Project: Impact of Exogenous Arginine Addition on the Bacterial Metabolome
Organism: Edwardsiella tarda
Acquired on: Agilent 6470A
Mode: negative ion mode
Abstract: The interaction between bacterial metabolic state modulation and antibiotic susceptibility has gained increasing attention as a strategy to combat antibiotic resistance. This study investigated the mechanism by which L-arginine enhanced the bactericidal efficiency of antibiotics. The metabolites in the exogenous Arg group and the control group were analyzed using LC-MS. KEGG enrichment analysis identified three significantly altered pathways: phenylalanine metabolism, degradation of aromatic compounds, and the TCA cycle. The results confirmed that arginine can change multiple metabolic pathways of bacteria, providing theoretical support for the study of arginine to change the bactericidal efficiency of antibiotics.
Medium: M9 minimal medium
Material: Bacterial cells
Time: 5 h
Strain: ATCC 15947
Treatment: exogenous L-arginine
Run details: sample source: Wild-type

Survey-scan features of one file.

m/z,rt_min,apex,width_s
636.810,5.26,5.1e5,4
411.127,5.26,4.9e5,4
415.535,5.27,2.6e6,6
337.093,5.27,5.5e5,5
368.121,5.28,2.5e6,4
237.135,5.28,1.2e6,4
861.032,5.28,1.0e6,12
804.356,5.28,1.0e6,4
832.079,5.28,9.8e5,6
514.288,5.28,7.0e5,4
698.328,5.28,6.2e5,4
792.392,5.28,5.7e5,3
249.038,5.29,2.5e6,4
176.038,5.29,1.9e6,4
135.044,5.29,1.0e6,6
280.083,5.29,8.1e5,4
598.161,5.29,5.1e5,6
213.037,5.29,4.7e5,4
167.032,5.30,1.5e6,4
203.082,5.30,1.3e6,4
227.103,5.30,9.2e5,4
271.070,5.30,7.3e5,4
235.019,5.30,4.7e5,5
487.116,5.31,3.8e6,5
617.331,5.31,1.2e6,4
426.199,5.31,8.1e5,4
572.570,5.31,6.2e5,6
765.411,5.31,6.0e5,4
119.049,5.31,5.0e5,6
112.962,5.31,4.3e5,39
176.997,5.32,2.3e6,23
143.034,5.32,1.4e6,7
453.082,5.32,1.2e6,7
687.369,5.32,1.0e6,4
403.162,5.32,8.5e5,4
747.333,5.32,6.7e5,4
413.584,5.32,6.5e5,6
306.075,5.32,6.1e5,5
495.210,5.32,5.6e5,4
456.210,5.32,4.8e5,4
207.931,5.33,4.1e6,44
570.326,5.33,3.0e6,4
467.087,5.33,2.1e6,4
455.098,5.33,1.5e6,6
225.897,5.33,9.2e5,44
285.908,5.33,8.5e5,42
239.000,5.33,8.0e5,5
687.297,5.33,6.0e5,4
379.162,5.33,5.4e5,4
155.034,5.33,4.4e5,12
549.268,5.34,8.9e5,4
357.089,5.34,6.0e5,5
298.141,5.34,4.6e5,4
650.316,5.35,1.9e6,4
721.279,5.35,6.3e5,4
364.188,5.35,5.0e5,17
207.029,5.36,1.3e6,4
609.224,5.36,1.1e6,4
716.400,5.36,8.4e5,4
281.162,5.36,6.2e5,4
425.143,5.36,5.8e5,5
826.409,5.36,5.7e5,4
483.619,5.37,1.8e6,5
1047.557,5.37,1.3e6,4
626.248,5.37,1.1e6,4
528.231,5.37,8.8e5,4
691.269,5.37,8.6e5,4
461.241,5.37,7.3e5,4
109.028,5.37,5.5e5,6
1059.049,5.37,5.2e5,3
624.410,5.37,5.0e5,4
138.055,5.38,3.0e6,4
495.625,5.38,2.5e6,5
134.046,5.38,2.4e6,6
655.379,5.38,1.8e6,4
182.045,5.38,1.0e6,4
222.983,5.38,8.9e5,22
572.145,5.38,5.6e5,4
484.122,5.38,5.2e5,4
250.033,5.38,4.7e5,3
427.183,5.39,1.7e6,4
117.054,5.39,1.5e6,5
754.899,5.39,1.1e6,4
735.354,5.39,1.0e6,4
770.334,5.39,9.9e5,4
166.995,5.39,7.3e5,14
233.930,5.39,7.0e5,42
201.076,5.39,6.3e5,7
189.076,5.39,5.3e5,8
111.019,5.39,5.0e5,308
206.045,5.40,2.7e6,4
302.984,5.40,2.1e6,5
1012.038,5.40,2.0e6,4
277.123,5.40,1.2e6,4
203.092,5.40,8.7e5,4
145.007,5.40,8.6e5,21
613.357,5.40,6.3e5,4
162.055,5.40,5.1e5,3
678.347,5.40,4.7e5,2
405.250,5.41,9.3e5,6
